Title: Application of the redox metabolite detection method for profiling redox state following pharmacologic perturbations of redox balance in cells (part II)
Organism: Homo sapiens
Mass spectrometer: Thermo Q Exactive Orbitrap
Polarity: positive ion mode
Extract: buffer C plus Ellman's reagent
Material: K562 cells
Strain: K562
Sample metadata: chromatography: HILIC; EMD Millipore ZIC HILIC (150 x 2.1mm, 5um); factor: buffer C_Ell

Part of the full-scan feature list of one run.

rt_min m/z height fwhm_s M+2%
18.92 466.841 8.6e5 19 -
18.92 906.774 8.4e5 21 -
18.92 128.960 7.1e5 23 -
18.92 844.773 6.8e5 21 -
18.92 398.884 6.2e5 23 -
18.92 477.846 5.7e5 19 -
18.92 645.809 5.3e5 19 -
18.92 234.929 4.6e5 13 -
18.92 625.785 4.4e5 26 -
18.92 866.759 4.3e5 15 -
18.92 358.917 4.1e5 21 -
18.92 886.763 4.0e5 23 -
18.92 128.992 4.0e5 26 -
18.92 811.801 3.9e5 17 -
18.92 610.864 3.6e5 19 -
18.92 128.963 3.2e5 17 -
18.92 793.765 3.2e5 17 -
18.92 711.754 2.9e5 21 -
18.92 464.856 2.9e5 17 -
18.92 778.827 1.8e5 17 -
18.92 688.300 1.4e5 11 -
18.92 929.757 1.0e5 15 -
18.92 275.031 9.8e4 13 -
18.92 84.963 9.6e4 11 -
18.92 77.642 5.8e4 11 -
18.96 742.756 1.0e6 19 -
18.96 623.827 9.9e5 15 -
18.96 561.827 9.6e5 17 -
18.96 499.827 9.5e5 17 -
18.96 466.855 9.4e5 19 -
18.96 539.846 8.6e5 19 -
18.96 212.935 8.3e5 23 -
18.96 601.846 8.0e5 17 -
18.96 528.855 7.9e5 19 -
18.96 497.855 7.6e5 19 -
18.96 605.791 7.4e5 23 -
18.96 634.819 7.4e5 17 -
18.96 550.837 7.3e5 19 -
18.96 718.800 7.2e5 17 -
18.96 729.792 7.1e5 21 -
18.96 643.837 7.0e5 19 -
18.96 800.810 6.9e5 19 -
18.96 687.800 6.6e5 17 -
18.96 413.859 6.6e5 17 -
18.96 360.877 6.4e5 17 -
18.96 316.187 6.0e5 36 -
18.96 780.800 5.9e5 19 -
18.96 656.801 5.9e5 21 -
18.96 833.783 5.9e5 15 -
18.96 559.855 5.8e5 19 -
18.96 685.827 5.7e5 17 -
18.96 791.791 5.6e5 19 -
18.96 667.792 5.3e5 19 -
18.96 413.872 5.1e5 23 -
18.96 727.819 4.9e5 21 -
18.96 875.773 4.8e5 17 -
18.96 802.782 4.3e5 21 -
18.96 590.855 4.3e5 13 -
18.96 864.782 4.1e5 15 -
18.96 848.718 3.9e5 19 -
18.96 709.782 3.6e5 19 -
18.96 932.701 3.6e5 19 -
18.96 674.836 3.6e5 17 -
18.96 824.765 3.5e5 17 -
18.96 968.773 3.5e5 15 -
18.96 517.864 2.9e5 21 -
18.96 939.746 2.6e5 17 -
18.96 910.720 2.5e5 19 -
18.96 582.338 2.3e5 17 -
18.96 655.329 2.3e5 13 -
18.96 170.950 2.3e5 28 -
18.96 739.311 2.2e5 9 -
18.96 719.302 2.2e5 9 -
18.96 758.818 2.1e5 11 -
18.96 908.745 2.0e5 19 -
18.96 822.740 2.0e5 13 -
18.96 447.347 2.0e5 17 -
18.96 990.754 1.9e5 19 -
18.96 444.872 1.8e5 19 -
18.96 252.025 1.7e5 34 -
18.96 697.320 1.6e5 13 -
18.96 657.301 1.5e5 13 -
18.96 520.338 1.5e5 9 -
18.96 593.329 1.4e5 11 -
18.96 436.356 1.4e5 13 -
18.96 226.904 1.4e5 30 -
18.96 899.728 1.4e5 13 -
18.96 686.329 1.3e5 9 -
18.96 937.772 1.3e5 17 -
18.96 753.745 1.3e5 15 -
18.96 378.878 1.2e5 26 -
18.96 75.200 1.1e5 17 -
18.96 73.196 1.1e5 19 -
18.96 317.915 1.0e5 9 -
18.96 72.757 7.6e4 13 -
18.96 80.085 7.5e4 9 -
18.99 519.838 8.7e5 19 -
18.99 665.819 7.7e5 19 -
18.99 696.818 7.5e5 17 -
18.99 612.836 7.4e5 19 -
18.99 455.863 7.1e5 13 -
18.99 707.809 6.8e5 23 -
18.99 583.810 5.5e5 17 -
18.99 771.782 5.4e5 19 -
18.99 884.791 4.8e5 19 -
18.99 274.894 4.7e5 21 -
18.99 749.800 4.7e5 21 -
18.99 740.783 4.5e5 19 -
18.99 950.737 4.1e5 19 -
18.99 897.755 3.8e5 11 -
18.99 694.846 3.6e5 19 -
18.99 954.683 3.6e5 19 -
18.99 762.763 3.3e5 19 -
18.99 870.700 3.2e5 21 -
18.99 815.747 3.0e5 15 -
18.99 751.773 3.0e5 23 -
18.99 274.935 3.0e5 28 -
18.99 948.764 3.0e5 11 -
18.99 855.764 2.8e5 30 -
18.99 835.754 2.3e5 21 -
18.99 526.830 1.9e5 13 -
18.99 157.083 1.8e5 30 -
18.99 781.301 1.7e5 11 -
18.99 761.292 1.7e5 9 -
18.99 510.850 1.7e5 17 -
18.99 970.745 1.6e5 9 -
18.99 792.293 1.6e5 11 -
18.99 731.755 1.6e5 15 -
18.99 773.754 1.5e5 11 -
18.99 70.754 1.4e5 13 -
18.99 296.051 1.2e5 19 -
18.99 868.727 1.2e5 11 -
18.99 235.013 1.1e5 17 -
18.99 128.965 1.0e5 9 -
18.99 84.081 7.9e4 26 -
18.99 75.199 7.4e4 17 -
19.03 928.756 7.1e5 23 -
19.03 509.849 2.9e5 21 -
19.03 853.791 2.3e5 21 -
19.03 888.738 2.2e5 11 -
19.03 919.737 1.9e5 17 -
19.03 750.300 1.8e5 11 -
19.03 465.885 1.7e5 21 -
19.03 549.867 1.3e5 11 -
19.03 317.191 1.2e5 36 -
19.06 371.881 2.1e5 11 -
19.06 102.974 2.0e5 15 -
19.06 959.754 1.8e5 19 -
19.06 308.885 1.6e5 19 -
19.06 795.737 1.3e5 9 -
19.06 128.754 1.3e5 19 -
19.06 261.120 1.2e5 26 -
19.06 602.347 9.7e4 9 -
19.06 234.822 9.1e4 15 -
19.10 128.949 9.7e5 11 -
19.10 234.908 3.4e5 11 -
19.10 678.769 1.9e5 13 -
19.10 941.717 1.3e5 6 -
19.10 312.907 9.7e4 15 -
19.10 546.793 8.9e4 13 -
19.13 268.893 1.6e5 19 -
19.13 128.938 1.5e5 11 -
19.13 140.068 1.2e5 13 -
19.13 142.948 8.8e4 22 -
19.13 162.953 8.1e4 11 -
19.17 72.081 3.6e5 52 -
19.17 89.107 1.9e5 28 -
19.17 707.262 1.2e5 17 -
19.17 266.896 8.4e4 9 -
19.17 235.080 8.0e4 9 -
19.17 236.072 6.8e4 15 -
19.17 128.940 5.5e4 9 -
19.17 292.907 4.8e4 13 -
19.21 685.280 3.3e5 26 -
19.21 729.244 2.4e5 19 -
19.21 365.125 1.7e5 17 -
19.21 180.964 1.6e5 24 -
19.21 582.272 1.4e5 30 -
19.21 162.929 1.1e5 26 -
19.21 256.058 1.0e5 11 -
19.21 136.950 8.4e4 17 -
19.21 970.745 7.5e4 11 -
19.21 180.086 5.5e4 30 -
19.21 200.184 5.1e4 41 -
19.24 186.912 1.1e5 22 -
19.24 374.856 9.3e4 24 -
19.24 206.943 6.1e4 20 -
19.24 948.762 5.2e4 11 -
19.28 730.247 7.9e4 11 -
19.28 128.993 6.4e4 11 -
19.28 376.117 6.0e4 9 -
19.28 421.334 5.5e4 48 -
19.31 686.283 9.5e4 17 -
19.31 186.944 7.6e4 22 -
19.31 171.099 5.1e4 33 -
19.35 343.144 4.4e5 39 -
19.35 146.171 5.5e4 17 -
19.35 414.849 4.8e4 11 -
19.39 226.180 4.7e4 31 -
19.42 462.819 3.0e5 9 -
19.42 568.783 2.3e5 9 -
19.42 502.812 1.9e5 9 -
19.42 608.775 1.1e5 9 -
19.42 674.747 1.0e5 9 -
19.42 652.764 7.8e4 9 -
19.42 284.196 6.1e4 20 -
19.42 174.127 5.3e4 28 -
19.46 250.891 1.0e6 9 -
19.46 290.883 8.4e5 9 -
19.46 356.855 5.3e5 11 -
19.46 396.848 4.6e5 11 -
19.46 334.873 1.5e5 11 -
19.46 418.855 1.3e5 9 -
19.46 440.838 9.6e4 9 -
19.46 84.911 9.6e4 17 -
19.46 252.889 9.0e4 9 -
19.46 224.912 7.8e4 9 -
19.46 709.933 6.1e4 13 -
19.46 340.267 4.5e4 20 -
19.50 266.865 8.3e5 11 -
19.50 306.857 6.0e5 9 -
19.50 184.920 4.4e5 11 -
19.50 372.829 4.0e5 9 -
19.50 146.925 2.6e5 13 -
19.50 343.645 1.5e5 33 -
19.50 150.112 5.6e4 26 -
19.50 146.159 4.9e4 15 -
19.50 169.133 4.6e4 17 -
19.50 98.984 4.4e4 22 -
19.53 322.831 5.2e5 9 -
19.53 200.894 4.8e5 11 -
19.53 388.803 2.9e5 9 -
19.53 404.777 2.9e5 7 -
19.53 366.821 1.4e5 9 -
19.53 268.863 1.2e5 9 -
19.53 202.892 7.2e4 9 -
19.57 282.839 8.8e5 13 -
19.57 338.805 4.2e5 13 -
19.57 382.795 2.0e5 13 -
19.57 284.837 1.9e5 11 -
19.57 460.744 1.4e5 9 -
19.57 482.751 1.3e5 9 -
19.57 340.803 1.2e5 13 -
19.57 544.752 8.3e4 11 -
19.57 422.749 7.7e4 11 -
19.57 384.793 7.6e4 7 -
19.57 606.751 4.6e4 13 -
19.61 78.956 4.3e5 24 -
19.61 420.751 2.3e5 15 -
19.61 558.663 1.1e5 13 -
19.61 476.717 1.1e5 11 -
19.61 520.708 8.9e4 11 -
19.61 682.661 7.7e4 11 -
19.61 720.617 7.5e4 9 -
19.61 582.707 7.4e4 11 -
19.64 218.865 2.0e5 24 -
19.64 362.811 5.4e4 20 -
19.64 838.545 4.8e4 31 -
19.68 398.769 3.8e5 28 -
19.68 260.857 2.5e5 20 -
19.68 560.725 2.0e5 28 -
19.68 536.682 1.8e5 26 -
19.68 574.637 1.6e5 28 -
19.68 622.725 1.5e5 20 -
19.68 460.769 1.5e5 31 -
19.68 660.681 1.2e5 35 -
19.68 438.723 1.2e5 26 -
19.68 760.636 1.1e5 28 -
19.68 698.636 1.1e5 28 -
19.68 800.591 9.6e4 26 -
19.68 600.680 8.9e4 15 -
19.68 662.680 7.9e4 33 -
19.68 624.723 7.3e4 26 -
19.68 700.635 6.9e4 31 -
19.68 638.636 6.8e4 17 -
19.68 762.635 6.0e4 31 -
19.68 900.546 5.7e4 26 -
19.68 262.855 5.3e4 20 -
19.68 680.653 5.2e4 22 -
19.71 354.779 7.1e5 22 -
19.71 243.980 4.1e5 33 -
19.71 436.725 2.8e5 33 -
19.71 176.867 2.5e5 15 -
19.71 176.868 2.5e5 9 -
19.71 356.777 2.4e5 20 -
19.71 498.725 2.2e5 26 -
19.71 360.813 2.1e5 20 -
19.71 516.698 2.0e5 22 -
19.71 714.611 2.0e5 22 71
19.71 198.923 1.8e5 33 -
19.71 252.048 1.5e5 39 -
19.71 119.085 1.5e5 336 -
19.71 400.767 1.4e5 20 -
19.71 492.691 1.4e5 20 -
19.71 598.681 1.2e5 33 -
19.71 500.723 1.1e5 24 -
19.71 254.865 1.1e5 41 -
19.71 636.637 1.0e5 26 -
19.71 494.689 1.0e5 24 -
19.71 176.865 1.0e5 17 -
19.71 852.522 9.4e4 24 -
19.71 736.593 9.3e4 28 -
19.71 562.724 8.7e4 20 -
19.71 576.635 8.7e4 26 -
19.71 538.744 8.7e4 20 -
19.71 538.680 8.3e4 35 -
19.71 836.547 8.2e4 13 -
19.71 418.739 7.6e4 22 -
19.71 533.677 7.4e4 20 -
19.71 245.978 6.9e4 28 -
19.71 674.591 6.5e4 31 -
19.71 738.591 6.5e4 28 -
19.71 914.524 6.2e4 22 -
19.71 525.690 6.1e4 17 -
19.71 818.567 5.9e4 15 -
19.71 380.783 5.7e4 15 -
19.71 198.899 5.5e4 28 -
19.71 462.767 5.5e4 24 -
19.71 774.547 5.4e4 24 -
19.71 936.503 5.3e4 26 -
19.71 160.894 5.2e4 13 -
19.71 176.938 5.0e4 20 -
19.71 421.173 5.0e4 33 -
19.71 178.865 4.8e4 9 -
19.71 94.926 4.6e4 11 -
19.71 280.827 4.5e4 13 -
19.71 788.600 4.5e4 24 -
19.71 98.926 4.5e4 13 -
19.71 545.667 4.5e4 26 -
19.71 174.896 4.4e4 52 -
19.75 96.928 1.0e6 22 -
19.75 414.743 8.7e5 20 -
19.75 234.839 6.4e5 17 -
19.75 332.161 5.3e5 37 9
19.75 180.871 5.1e5 20 -
19.75 372.751 5.0e5 20 -
19.75 576.699 4.3e5 20 -
19.75 514.699 4.0e5 20 -
19.75 138.919 4.0e5 22 -
19.75 452.699 3.8e5 20 -
19.75 416.741 3.5e5 20 -
19.75 638.699 3.0e5 22 -
19.75 338.831 2.9e5 17 -
19.75 676.654 2.8e5 22 -
19.75 614.654 2.6e5 22 69
19.75 552.656 2.4e5 20 -
19.75 578.698 2.2e5 22 -
19.75 478.742 2.0e5 22 -
19.75 454.697 2.0e5 17 -
19.75 678.653 1.8e5 20 -
19.75 318.783 1.8e5 17 -
19.75 640.697 1.7e5 22 -
19.75 277.094 1.6e5 39 -
19.75 776.610 1.6e5 22 -
19.75 554.653 1.6e5 20 -
19.75 590.611 1.5e5 22 -
19.75 814.568 1.5e5 24 -
19.75 438.788 1.3e5 20 -
19.75 798.592 1.3e5 28 -
19.75 816.565 1.3e5 22 -
19.75 752.566 1.2e5 24 -
19.75 754.565 1.0e5 22 -
19.75 374.749 1.0e5 17 -
19.75 250.843 1.0e5 24 -
19.75 854.521 8.3e4 22 -
19.75 340.829 8.0e4 15 -
19.75 876.568 7.5e4 17 -
19.75 696.631 6.3e4 22 -
19.75 236.837 6.2e4 17 -
19.75 140.917 6.1e4 24 -
19.75 580.697 5.2e4 26 -
19.75 302.809 5.1e4 26 -
19.75 952.477 5.0e4 17 -
19.75 526.690 4.8e4 31 -
19.75 646.653 4.7e4 24 -
19.75 594.607 4.6e4 9 -
19.75 707.623 4.6e4 24 -
19.75 540.742 4.4e4 11 -
19.79 476.743 4.5e5 24 -
19.79 176.883 2.0e5 13 -
19.79 652.611 1.5e5 22 -
19.79 508.665 1.4e5 22 -
19.79 592.609 1.2e5 20 -
19.79 172.919 1.1e5 44 -
19.79 194.877 1.0e5 46 -
19.79 654.609 9.3e4 22 -
19.79 510.663 7.1e4 24 -
19.79 534.677 6.7e4 20 -
19.79 212.851 6.1e4 46 -
19.79 790.521 5.9e4 22 -
19.79 718.609 5.8e4 15 -
19.79 440.786 5.6e4 17 -
19.79 738.655 5.2e4 24 -
19.79 535.675 5.1e4 13 -
19.79 664.632 5.0e4 20 -
19.79 706.623 4.8e4 15 -
19.79 618.652 4.6e4 15 -
19.79 765.587 4.5e4 15 -
19.79 728.521 4.4e4 9 -
19.82 778.610 1.1e5 22 -
